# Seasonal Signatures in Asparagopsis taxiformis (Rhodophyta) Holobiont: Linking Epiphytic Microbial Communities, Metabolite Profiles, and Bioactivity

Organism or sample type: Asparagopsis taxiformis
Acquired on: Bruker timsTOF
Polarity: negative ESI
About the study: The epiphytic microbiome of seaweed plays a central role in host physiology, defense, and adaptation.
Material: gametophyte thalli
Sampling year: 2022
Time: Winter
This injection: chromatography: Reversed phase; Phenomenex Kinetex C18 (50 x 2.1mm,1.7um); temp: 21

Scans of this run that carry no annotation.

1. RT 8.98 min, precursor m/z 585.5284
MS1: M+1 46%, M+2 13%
Peak	m/e	rel. int.
1	255.2332	999
2	256.2359	142

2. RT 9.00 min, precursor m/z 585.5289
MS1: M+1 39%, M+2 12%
Peak	m/e	rel. int.
1	255.2336	999
2	256.2368	136

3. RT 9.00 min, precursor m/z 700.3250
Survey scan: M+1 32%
Peak	m/e	rel. int.
1	255.2314	213
2	312.2920	999
3	456.2747	310
4	476.2759	228
5	540.2778	179
6	641.5745	378
7	642.5692	213

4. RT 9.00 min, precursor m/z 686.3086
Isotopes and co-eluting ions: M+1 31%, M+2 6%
Peak	m/e	rel. int.
1	685.4994	999

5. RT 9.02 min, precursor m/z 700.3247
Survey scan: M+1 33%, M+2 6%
Peak	m/e	rel. int.
1	305.0001	125
2	312.2907	999
3	313.2944	131
4	496.2800	89
5	516.2909	119
6	641.5768	258
7	642.5765	102

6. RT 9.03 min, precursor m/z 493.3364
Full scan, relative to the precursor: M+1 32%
Peak	m/e	rel. int.
1	363.1856	219
2	433.2643	268
3	493.3336	999

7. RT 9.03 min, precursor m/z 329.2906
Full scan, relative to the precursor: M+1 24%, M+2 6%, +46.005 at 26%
Peak	m/e	rel. int.
1	221.1567	29
2	283.2633	22
3	284.2640	38
4	311.2781	119
5	313.2563	120
6	314.2591	41
7	329.2883	999

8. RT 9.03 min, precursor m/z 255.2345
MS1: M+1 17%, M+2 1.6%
Peak	m/e	rel. int.
1	237.2249	16
2	255.2334	999

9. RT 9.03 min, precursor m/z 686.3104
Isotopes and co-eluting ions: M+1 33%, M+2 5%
Peak	m/e	rel. int.
1	312.2952	719
2	355.3249	946
3	476.2812	911
4	641.5715	999

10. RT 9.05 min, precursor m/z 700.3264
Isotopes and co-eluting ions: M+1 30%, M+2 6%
Peak	m/e	rel. int.
1	305.0025	184
2	312.2927	999
3	436.2699	180
4	496.2787	197
5	641.5736	639
6	642.5674	167

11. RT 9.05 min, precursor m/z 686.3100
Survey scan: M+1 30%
Peak	m/e	rel. int.
1	355.3228	999
2	356.3232	706
3	516.2851	827
4	615.4691	810

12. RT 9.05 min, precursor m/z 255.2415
Peak	m/e	rel. int.
1	181.2449	783
2	237.2219	999

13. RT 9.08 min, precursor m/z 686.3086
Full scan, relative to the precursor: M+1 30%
Peak	m/e	rel. int.
1	312.2924	757
2	355.3167	999

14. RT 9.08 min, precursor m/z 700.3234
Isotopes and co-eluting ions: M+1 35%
Peak	m/e	rel. int.
1	312.2915	999
2	313.2953	170
3	314.2981	123
4	456.2721	246
5	476.2713	249
6	496.2825	176
7	501.7466	123
8	516.2856	126
9	517.2894	114
10	641.5768	448

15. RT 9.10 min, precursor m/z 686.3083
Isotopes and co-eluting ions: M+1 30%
Peak	m/e	rel. int.
1	312.2928	999
2	355.3157	572
3	355.3253	864
4	641.5731	448

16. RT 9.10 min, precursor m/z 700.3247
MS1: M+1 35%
Peak	m/e	rel. int.
1	264.9889	178
2	305.0049	93
3	312.2901	999
4	313.2838	108
5	313.2951	163
6	408.3912	130
7	456.2724	175
8	476.2698	165
9	477.2744	95
10	496.2841	366
11	540.2789	323
12	641.5450	120
13	641.5770	305

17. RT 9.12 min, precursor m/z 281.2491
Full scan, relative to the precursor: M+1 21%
Peak	m/e	rel. int.
1	165.7590	37
2	281.2487	999

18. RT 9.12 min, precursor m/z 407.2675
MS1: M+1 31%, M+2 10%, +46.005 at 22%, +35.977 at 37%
Peak	m/e	rel. int.
1	389.2539	999
2	389.2853	109
3	390.2577	586
4	407.2642	615

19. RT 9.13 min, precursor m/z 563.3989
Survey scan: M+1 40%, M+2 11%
Peak	m/e	rel. int.
1	229.1803	999
2	230.1833	246
3	243.1969	179
4	255.2324	162
5	333.2157	122
6	563.3989	412

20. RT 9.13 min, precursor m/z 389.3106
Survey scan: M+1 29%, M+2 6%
Peak	m/e	rel. int.
1	329.2892	999

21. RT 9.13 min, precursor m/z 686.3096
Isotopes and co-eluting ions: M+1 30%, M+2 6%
Peak	m/e	rel. int.
1	312.2921	999
2	476.2720	626

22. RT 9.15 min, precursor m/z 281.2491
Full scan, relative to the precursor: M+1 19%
Peak	m/e	rel. int.
1	281.2494	999

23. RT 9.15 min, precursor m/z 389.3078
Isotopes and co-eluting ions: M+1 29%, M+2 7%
Peak	m/e	rel. int.
1	329.2820	999

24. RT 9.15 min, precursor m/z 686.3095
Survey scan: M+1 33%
Peak	m/e	rel. int.
1	312.2906	999
2	313.2946	946
3	641.5754	829

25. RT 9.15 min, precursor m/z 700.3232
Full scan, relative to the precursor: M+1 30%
Peak	m/e	rel. int.
1	264.9914	118
2	305.0040	86
3	312.2929	999
4	313.2912	235
5	436.2551	68
6	476.2732	94
7	477.2831	81
8	496.2868	243
9	497.2744	103
10	516.2943	118
11	540.2759	96
12	641.5738	210

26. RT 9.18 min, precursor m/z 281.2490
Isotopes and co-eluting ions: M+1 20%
Peak	m/e	rel. int.
1	141.8470	11
2	281.2489	999

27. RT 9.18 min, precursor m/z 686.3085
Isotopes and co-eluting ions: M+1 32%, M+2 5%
Peak	m/e	rel. int.
1	282.2552	341
2	312.2902	999
3	476.2746	471
4	641.5771	463

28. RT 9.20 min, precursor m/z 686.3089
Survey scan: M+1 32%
Peak	m/e	rel. int.
1	312.2906	999
2	641.5731	754

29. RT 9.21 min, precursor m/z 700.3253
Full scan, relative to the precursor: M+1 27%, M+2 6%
Peak	m/e	rel. int.
1	126.9046	66
2	264.9900	80
3	305.0072	94
4	312.2927	999
5	313.2943	131
6	314.2969	80
7	456.2643	123
8	476.2715	133
9	496.2824	214
10	516.2917	94
11	540.2748	64
12	641.5711	224

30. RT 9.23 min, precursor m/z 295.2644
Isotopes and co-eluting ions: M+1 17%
Peak	m/e	rel. int.
1	295.2639	999

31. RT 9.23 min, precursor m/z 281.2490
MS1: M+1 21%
Peak	m/e	rel. int.
1	238.2218	16
2	281.2494	999

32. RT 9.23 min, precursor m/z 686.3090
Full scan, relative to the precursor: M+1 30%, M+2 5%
Peak	m/e	rel. int.
1	312.2879	999
2	313.2931	446
3	641.5707	630

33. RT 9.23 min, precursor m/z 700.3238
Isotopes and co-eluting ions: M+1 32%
Peak	m/e	rel. int.
1	264.9928	111
2	312.2913	999
3	313.2950	396
4	456.2654	90
5	476.2543	92
6	476.2720	149
7	477.2605	86
8	496.2782	218
9	516.2830	145
10	540.2742	98
11	641.5740	256
12	642.5736	90
13	652.7974	105

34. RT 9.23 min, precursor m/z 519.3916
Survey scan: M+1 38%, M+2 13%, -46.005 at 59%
Peak	m/e	rel. int.
1	473.3863	999

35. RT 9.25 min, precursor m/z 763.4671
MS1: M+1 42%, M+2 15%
Peak	m/e	rel. int.
1	126.9056	32
2	252.2039	29
3	484.2652	46
4	529.2531	48
5	763.4654	999

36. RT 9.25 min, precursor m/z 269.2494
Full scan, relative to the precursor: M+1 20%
Peak	m/e	rel. int.
1	269.2495	999

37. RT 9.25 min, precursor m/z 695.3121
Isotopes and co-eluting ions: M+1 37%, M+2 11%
Peak	m/e	rel. int.
1	695.2809	364
2	695.3088	999

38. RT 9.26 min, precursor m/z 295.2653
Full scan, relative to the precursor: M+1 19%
Peak	m/e	rel. int.
1	295.2640	999

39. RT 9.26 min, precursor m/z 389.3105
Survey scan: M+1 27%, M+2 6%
Peak	m/e	rel. int.
1	329.2891	999

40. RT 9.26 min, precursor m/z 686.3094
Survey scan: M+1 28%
Peak	m/e	rel. int.
1	134.9881	358
2	312.2882	999
3	641.5701	858

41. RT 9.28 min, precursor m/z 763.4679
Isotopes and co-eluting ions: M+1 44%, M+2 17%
Peak	m/e	rel. int.
1	126.9050	101
2	161.0994	62
3	227.2011	45
4	763.4686	999

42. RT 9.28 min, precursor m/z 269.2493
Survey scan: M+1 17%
Peak	m/e	rel. int.
1	269.2491	999

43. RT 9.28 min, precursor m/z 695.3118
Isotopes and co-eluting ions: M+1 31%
Peak	m/e	rel. int.
1	695.3171	999

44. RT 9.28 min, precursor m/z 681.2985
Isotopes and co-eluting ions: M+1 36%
Peak	m/e	rel. int.
1	126.9041	999
2	681.3005	333

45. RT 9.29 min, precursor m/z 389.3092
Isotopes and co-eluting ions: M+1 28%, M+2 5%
Peak	m/e	rel. int.
1	329.2802	999
2	330.2924	845

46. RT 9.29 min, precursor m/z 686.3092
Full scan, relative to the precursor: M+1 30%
Peak	m/e	rel. int.
1	312.2898	999
2	641.5742	446
3	642.5516	427

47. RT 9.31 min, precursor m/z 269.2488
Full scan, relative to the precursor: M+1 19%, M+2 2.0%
Peak	m/e	rel. int.
1	226.9633	62
2	269.2497	999

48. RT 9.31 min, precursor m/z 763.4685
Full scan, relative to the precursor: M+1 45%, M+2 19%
Peak	m/e	rel. int.
1	161.0980	98
2	329.2860	98
3	529.2568	72
4	763.4708	999

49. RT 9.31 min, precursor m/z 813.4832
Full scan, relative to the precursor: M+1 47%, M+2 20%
Peak	m/e	rel. int.
1	255.2257	197
2	498.0010	171
3	813.4798	999

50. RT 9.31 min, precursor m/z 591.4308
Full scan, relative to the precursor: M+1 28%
Peak	m/e	rel. int.
1	220.9071	287
2	241.2167	333
3	255.1982	511
4	257.2130	999
5	333.2120	619
6	349.2082	302
7	589.4048	287
8	591.4282	488

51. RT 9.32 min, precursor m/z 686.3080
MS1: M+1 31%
Peak	m/e	rel. int.
1	126.9039	235
2	312.2816	311
3	312.2924	999
4	313.2961	349
5	330.2893	273
6	456.2673	207
7	516.2832	246
8	641.5796	540

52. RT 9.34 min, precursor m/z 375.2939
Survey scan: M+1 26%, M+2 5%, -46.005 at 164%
Peak	m/e	rel. int.
1	281.2450	999

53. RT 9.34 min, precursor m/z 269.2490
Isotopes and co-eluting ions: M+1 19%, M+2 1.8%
Peak	m/e	rel. int.
1	269.2485	999

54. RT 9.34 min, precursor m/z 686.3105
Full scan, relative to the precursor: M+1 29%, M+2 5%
Peak	m/e	rel. int.
1	277.1441	269
2	312.2897	999
3	498.1731	319
4	642.5761	369

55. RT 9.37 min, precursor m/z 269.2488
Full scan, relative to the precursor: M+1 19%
Peak	m/e	rel. int.
1	269.2487	999

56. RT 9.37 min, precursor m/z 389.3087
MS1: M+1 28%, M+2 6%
Peak	m/e	rel. int.
1	329.2911	999

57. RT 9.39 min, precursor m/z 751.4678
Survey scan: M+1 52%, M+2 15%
Peak	m/e	rel. int.
1	126.9048	133
2	751.4681	999

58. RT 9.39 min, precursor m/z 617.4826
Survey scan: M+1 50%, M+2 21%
Peak	m/e	rel. int.
1	363.1864	999
2	601.4289	264
3	601.4547	407
4	602.4500	233
5	617.4880	243

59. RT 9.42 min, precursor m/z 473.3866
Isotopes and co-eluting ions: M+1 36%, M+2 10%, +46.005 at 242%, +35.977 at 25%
Peak	m/e	rel. int.
1	473.3846	999

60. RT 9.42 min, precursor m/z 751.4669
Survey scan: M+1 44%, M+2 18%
Peak	m/e	rel. int.
1	685.3152	163
2	751.4651	999

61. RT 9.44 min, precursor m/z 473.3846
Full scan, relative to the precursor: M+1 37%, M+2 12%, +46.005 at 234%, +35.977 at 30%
Peak	m/e	rel. int.
1	387.2606	282
2	473.3866	999

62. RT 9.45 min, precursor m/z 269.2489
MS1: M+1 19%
Peak	m/e	rel. int.
1	269.2495	999

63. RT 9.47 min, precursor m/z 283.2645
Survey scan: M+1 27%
Peak	m/e	rel. int.
1	282.2505	234
2	282.2538	253
3	283.2639	999

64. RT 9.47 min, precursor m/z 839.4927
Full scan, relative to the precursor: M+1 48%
Peak	m/e	rel. int.
1	126.9044	25
2	839.4984	999

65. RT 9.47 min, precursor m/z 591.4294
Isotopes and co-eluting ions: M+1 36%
Peak	m/e	rel. int.
1	257.2129	999
2	258.2148	138
3	259.2173	100
4	333.2122	147
5	533.3528	137
6	591.4277	135

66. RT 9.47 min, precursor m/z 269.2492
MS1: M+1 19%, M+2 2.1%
Peak	m/e	rel. int.
1	191.2865	47
2	269.2492	999

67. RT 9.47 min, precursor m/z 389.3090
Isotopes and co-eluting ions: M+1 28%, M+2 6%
Peak	m/e	rel. int.
1	329.2874	999

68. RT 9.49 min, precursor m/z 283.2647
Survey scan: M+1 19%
Peak	m/e	rel. int.
1	283.2636	999

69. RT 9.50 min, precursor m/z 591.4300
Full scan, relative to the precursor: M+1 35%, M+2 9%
Peak	m/e	rel. int.
1	241.2172	93
2	257.2114	999
3	258.2176	148
4	281.2477	103
5	333.2083	132
6	349.2049	179
7	473.2964	64
8	533.3530	148
9	589.4144	69
10	591.4288	554

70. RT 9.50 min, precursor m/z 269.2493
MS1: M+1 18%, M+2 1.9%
Peak	m/e	rel. int.
1	269.2489	999

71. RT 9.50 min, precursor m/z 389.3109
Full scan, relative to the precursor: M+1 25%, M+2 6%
Peak	m/e	rel. int.
1	330.2879	999

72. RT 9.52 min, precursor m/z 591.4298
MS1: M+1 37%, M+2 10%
Peak	m/e	rel. int.
1	161.1029	73
2	241.2165	233
3	257.2149	183
4	349.2098	171
5	547.7194	48
6	591.4296	999

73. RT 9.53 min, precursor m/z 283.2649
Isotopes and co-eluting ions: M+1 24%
Peak	m/e	rel. int.
1	283.2644	999

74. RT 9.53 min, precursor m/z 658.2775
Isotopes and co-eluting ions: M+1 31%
Peak	m/e	rel. int.
1	284.2600	999
